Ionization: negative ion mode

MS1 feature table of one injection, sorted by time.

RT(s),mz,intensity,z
89,980.012,1.4e1,-
90,301.974,2.2e1,-
90,1160.976,1.9e1,-
90,718.927,1.8e1,-
91,523.943,2.4e1,-
91,1249.927,2.1e1,-
93,241.002,1.3e1,-
94,177.009,1.9e1,-
94,1859.048,1.8e1,-
95,537.964,1.9e1,-
96,462.798,2.1e1,-
99,256.894,2.0e1,-
99,405.942,1.6e1,-
100,242.945,2.4e1,-
100,216.903,1.0e1,-
101,395.944,1.0e1,-
102,540.052,2.5e1,-
105,144.895,1.3e1,-
109,146.897,1.5e1,-
109,176.846,7.1e0,-
110,246.859,1.2e1,-
110,760.107,1.1e1,-
110,178.842,1.0e1,-
111,306.074,1.7e1,-
112,147.030,2.2e1,-
115,1015.299,1.7e1,-
116,480.073,2.3e1,-
116,143.900,9.1e0,-
117,775.074,2.1e1,-
119,794.238,2.0e1,-
121,140.898,1.2e1,-
124,307.792,7.1e0,-
126,1087.367,1.4e1,-
126,244.865,1.2e1,-
127,852.246,2.2e1,-
127,306.789,1.4e1,-
129,146.901,2.0e1,-
129,142.896,1.2e1,-
129,305.788,1.1e1,-
130,1627.525,2.1e1,-
130,243.853,7.1e0,-
130,238.868,5.1e0,-
131,734.722,2.1e1,-
131,747.204,7.8e0,-
132,1363.402,1.3e1,-
132,140.902,1.2e1,-
134,304.790,1.8e1,-
134,1247.369,1.0e1,-
135,246.940,2.4e1,-
137,178.846,2.1e1,-
138,302.789,1.4e1,-
138,102.943,1.1e1,-
141,609.070,1.2e1,-
141,111.012,9.6e0,-
141,437.044,6.5e0,-
146,247.937,1.3e1,-
146,240.864,1.2e1,-
147,1406.435,5.1e0,-
148,611.142,2.1e1,-
148,148.899,1.3e1,-
153,345.914,2.0e1,-
153,580.956,1.3e1,-
154,211.863,1.8e1,-
154,304.795,1.4e1,-
156,156.068,2.2e1,-
156,468.996,1.8e1,-
156,306.788,1.2e1,-
156,184.893,8.1e0,-
158,143.896,1.7e1,-
159,238.867,6.1e0,-
160,247.935,1.1e1,-
161,246.943,2.0e1,-
162,148.902,1.0e1,-
163,640.155,1.8e1,-
163,114.056,1.0e1,-
164,247.942,1.4e1,-
164,308.786,1.3e1,-
165,438.038,2.4e1,-
166,137.011,1.2e1,-
167,143.900,1.7e1,-
171,611.151,2.0e1,-
174,148.899,1.3e1,-
177,671.149,8.1e0,-
178,143.898,1.4e1,-
180,140.901,1.6e1,-
180,116.926,9.1e0,-
183,144.895,2.1e1,-
192,247.942,1.6e1,-
195,143.902,1.7e1,-
196,137.011,1.7e1,-
204,146.898,2.0e1,-
209,248.941,2.4e1,-
209,850.920,1.5e1,-
210,143.899,1.9e1,-
219,158.893,2.3e1,-
222,116.928,1.5e1,-
232,116.930,2.1e1,-
236,492.104,1.7e1,-
237,178.843,2.3e1,-
241,137.009,1.2e1,-
